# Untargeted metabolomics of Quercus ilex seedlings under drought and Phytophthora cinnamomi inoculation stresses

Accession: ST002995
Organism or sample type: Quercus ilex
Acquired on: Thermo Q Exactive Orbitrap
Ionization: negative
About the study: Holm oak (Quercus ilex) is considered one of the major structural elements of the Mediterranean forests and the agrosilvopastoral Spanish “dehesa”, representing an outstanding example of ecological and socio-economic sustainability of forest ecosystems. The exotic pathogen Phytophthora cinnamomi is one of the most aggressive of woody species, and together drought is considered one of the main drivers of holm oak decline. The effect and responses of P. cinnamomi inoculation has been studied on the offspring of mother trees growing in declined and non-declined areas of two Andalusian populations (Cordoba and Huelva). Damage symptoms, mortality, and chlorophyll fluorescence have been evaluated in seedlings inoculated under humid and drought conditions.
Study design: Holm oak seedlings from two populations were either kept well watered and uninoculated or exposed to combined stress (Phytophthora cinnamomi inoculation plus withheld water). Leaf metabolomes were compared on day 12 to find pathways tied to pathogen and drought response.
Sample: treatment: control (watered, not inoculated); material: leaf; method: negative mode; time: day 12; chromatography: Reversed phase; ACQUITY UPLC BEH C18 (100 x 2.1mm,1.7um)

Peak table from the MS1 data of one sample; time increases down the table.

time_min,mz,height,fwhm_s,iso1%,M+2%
7.55,589.211,1.1e6,6,26,-
7.55,501.197,8.8e5,6,23,-
7.55,467.192,6.5e5,3,-,-
7.55,463.164,6.4e5,3,-,-
7.55,531.279,5.3e5,7,40,-
7.56,78.959,1.9e6,36,-,-
7.56,611.307,1.1e6,4,40,-
7.56,479.155,1.1e6,7,17,-
7.56,527.211,8.3e5,5,30,-
7.56,515.210,7.7e5,4,-,-
7.57,112.981,2.6e6,12,-,-
7.57,459.223,1.9e6,7,24,-
7.57,547.239,1.8e6,7,32,-
7.57,795.287,1.3e6,4,39,-
7.57,537.234,1.0e6,4,32,-
7.57,509.239,6.2e5,11,-,-
7.57,539.271,5.7e5,4,-,-
7.59,417.213,2.4e6,4,22,-
7.59,749.133,2.2e6,4,36,-
7.59,225.113,2.1e6,5,16,-
7.59,443.228,1.9e6,5,-,-
7.59,567.242,1.6e6,4,34,-
7.59,406.289,1.1e6,7,-,-
7.59,499.255,8.6e5,4,-,-
7.59,703.128,7.0e5,4,-,-
7.59,485.200,6.5e5,5,-,-
7.59,479.195,6.5e5,3,-,-
7.60,461.239,4.7e6,4,26,-
7.60,613.192,3.0e6,5,31,-
7.60,529.226,2.2e6,4,26,-
7.60,667.222,1.4e6,4,29,19
7.60,601.323,1.2e6,9,36,-
7.60,501.161,1.1e6,3,-,-
7.60,479.213,8.8e5,4,-,-
7.61,513.231,3.5e6,7,26,-
7.61,637.342,2.3e6,5,32,-
7.61,687.396,1.1e6,4,35,-
7.61,523.347,1.0e6,5,32,-
7.61,675.229,7.3e5,5,38,-
7.63,657.349,3.1e6,4,34,-
7.63,685.380,2.5e6,3,39,-
7.63,617.318,2.0e6,8,41,-
7.63,483.223,1.8e6,4,25,-
7.63,482.203,6.3e5,5,-,-
7.63,551.211,5.0e5,4,-,-
7.64,507.244,4.0e6,5,25,-
7.64,267.124,3.2e6,4,15,-
7.64,505.229,1.7e6,4,32,21
7.64,469.229,1.5e6,4,23,-
7.64,575.232,7.5e5,5,-,-
7.64,537.217,6.7e5,7,-,-
7.64,491.249,6.6e5,4,-,-
7.64,239.077,6.3e5,223,-,-
7.64,405.213,5.5e5,3,-,-
7.64,289.106,4.9e5,7,-,-
7.66,461.203,1.8e6,5,25,-
7.66,343.046,1.1e6,3,-,-
7.66,551.270,6.0e5,5,-,-
7.66,617.261,5.7e5,3,-,-
7.67,597.255,1.3e6,3,33,-
7.67,463.219,8.6e5,6,-,-
7.67,223.097,6.3e5,3,-,-
7.67,563.271,6.0e5,4,-,-
7.68,443.153,2.8e6,4,19,-
7.68,577.211,1.6e6,4,26,-
7.68,637.211,1.5e6,4,34,-
7.68,385.150,9.3e5,3,-,-
7.68,575.249,6.4e5,3,36,-
7.68,359.171,5.2e5,4,-,-
7.70,475.218,6.2e5,4,-,-
7.70,183.102,5.4e5,5,-,-
7.70,599.341,5.4e5,7,-,-
7.71,461.239,3.7e6,5,23,-
7.71,529.227,1.6e6,5,-,-
7.71,363.275,9.0e5,3,-,-
7.71,615.338,6.3e5,4,34,-
7.72,549.255,1.4e6,5,27,27
7.74,553.286,1.4e6,6,33,-
7.74,555.207,1.3e6,3,-,-
7.74,209.082,1.3e6,5,-,-
7.74,639.245,9.6e5,5,-,-
7.74,641.260,8.7e5,8,33,-
7.74,655.356,7.3e5,4,24,-
7.75,495.187,4.2e6,4,30,-
7.75,115.921,3.0e6,6,5,-
7.75,613.322,2.3e6,4,33,-
7.75,537.291,6.9e5,8,-,-
7.76,383.168,4.7e6,3,16,-
7.76,473.273,3.6e6,5,26,-
7.76,110.976,3.5e6,11,-,-
7.76,491.231,8.3e5,5,-,-
7.76,271.155,6.1e5,4,-,-
7.76,609.180,5.4e5,4,-,-
7.76,629.280,5.0e5,5,-,-
7.78,269.176,2.7e6,3,-,-
7.78,419.228,9.3e5,5,19,-
7.78,573.291,7.5e5,7,31,-
7.78,799.188,6.5e5,5,45,-
7.78,402.213,6.5e5,3,-,-
7.78,119.035,5.1e5,318,-,-
7.79,607.203,5.0e6,3,33,-
7.79,173.118,3.5e6,3,13,-
7.79,561.197,3.3e6,3,30,-
7.79,112.982,2.8e6,14,-,-
7.79,429.174,2.2e6,4,16,-
7.79,675.190,1.5e6,3,31,-
7.79,629.184,8.2e5,4,-,-
7.79,241.106,6.1e5,3,-,-
7.79,497.216,5.0e5,4,-,-
7.80,569.224,3.8e6,6,30,-
7.80,615.302,3.2e6,4,33,-
7.80,513.231,2.7e6,5,24,-
7.80,637.211,8.8e5,6,-,-
7.82,569.202,3.4e6,3,36,-
7.82,529.226,2.6e6,4,22,-
7.82,727.258,2.2e6,3,36,-
7.82,599.307,9.9e5,5,40,-
7.82,439.237,9.1e5,3,-,-
7.82,461.204,9.0e5,4,25,-
7.82,681.251,7.9e5,3,-,-
7.82,215.129,7.1e5,4,-,-
7.82,73.255,5.4e5,3,-,-
7.82,757.247,5.1e5,3,-,-
7.83,443.228,2.8e6,4,26,-
7.83,551.271,1.6e6,3,31,-
7.83,463.256,1.1e6,6,-,-
7.83,711.396,8.5e5,4,28,-
7.83,597.291,5.8e5,9,28,-
7.85,469.229,2.1e6,3,23,-
7.85,627.263,1.7e6,4,28,-
7.85,601.323,1.6e6,5,38,-
7.85,537.216,5.8e5,4,-,-
7.85,531.244,5.4e5,6,-,-
7.85,495.245,5.0e5,3,-,-
7.86,739.166,4.7e6,4,43,-
7.86,607.297,1.0e6,4,-,-
7.86,853.160,7.0e5,3,53,-
7.87,493.208,1.5e6,4,26,-
7.89,603.338,3.0e6,4,37,-
7.89,477.176,1.6e6,6,29,-
7.89,625.344,7.9e5,4,-,-
7.89,145.931,5.1e5,89,-,-
7.90,112.982,2.5e6,10,-,-
7.90,643.370,1.3e6,4,37,-
7.90,659.365,1.1e6,5,47,-
7.90,406.289,8.2e5,7,-,-
7.90,587.249,6.7e5,4,-,-
7.90,491.232,5.1e5,6,-,-
7.91,495.187,3.5e6,4,25,-
7.91,601.229,3.2e6,5,38,9
7.91,669.216,1.3e6,3,28,-
7.91,623.210,1.2e6,4,-,-
7.91,683.232,8.8e5,3,-,-
7.91,609.180,5.3e5,3,-,-
7.91,639.245,4.9e5,3,36,-
7.93,517.228,5.8e5,3,-,-
7.94,101.934,2.1e6,59,-,-
7.94,481.229,1.7e6,3,-,-
7.94,791.144,1.4e6,4,41,11
7.94,633.266,1.3e6,3,46,-
7.94,521.223,1.1e6,4,-,-
7.94,569.296,8.5e5,4,-,-
7.94,711.395,7.8e5,4,-,-
7.94,475.219,6.8e5,5,21,-
7.95,513.231,4.1e6,4,24,-
7.95,677.151,3.9e6,5,38,8
7.95,507.244,1.3e6,7,29,-
7.95,497.217,9.3e5,3,-,-
7.95,571.275,6.7e5,4,42,-
7.97,567.338,4.2e6,5,34,-
7.97,477.234,3.2e6,4,25,-
7.97,493.247,2.2e6,5,31,-
7.97,645.274,1.9e6,7,27,-
7.97,521.332,1.7e6,6,29,-
7.97,635.326,1.4e6,6,28,-
7.97,333.137,9.3e5,5,14,-
7.97,459.273,8.4e5,5,-,-
7.97,397.272,8.3e5,5,-,-
7.97,545.221,6.9e5,6,-,-
7.97,435.214,5.6e5,3,-,-
7.97,563.307,5.0e5,5,-,-
7.98,739.166,3.5e6,4,46,12
7.98,112.982,3.0e6,7,-,-
7.98,565.228,2.0e6,4,30,-
7.98,481.208,1.6e6,4,26,-
7.98,519.184,1.0e6,3,30,-
7.98,565.190,9.8e5,3,-,-
7.98,527.212,5.7e5,4,-,-
7.98,853.159,5.5e5,4,42,-
7.98,209.085,5.4e5,3,-,-
8.00,403.197,2.5e6,4,20,-
8.00,691.297,8.9e5,5,37,-
8.00,497.202,7.5e5,3,-,-
8.00,419.229,7.1e5,4,-,-
8.00,603.302,6.2e5,3,-,-
8.01,483.244,1.8e6,4,-,-
8.01,483.223,1.8e6,3,23,-
8.01,193.087,1.6e6,4,-,-
8.01,305.082,9.1e5,4,-,-
8.01,307.080,8.8e5,3,-,-
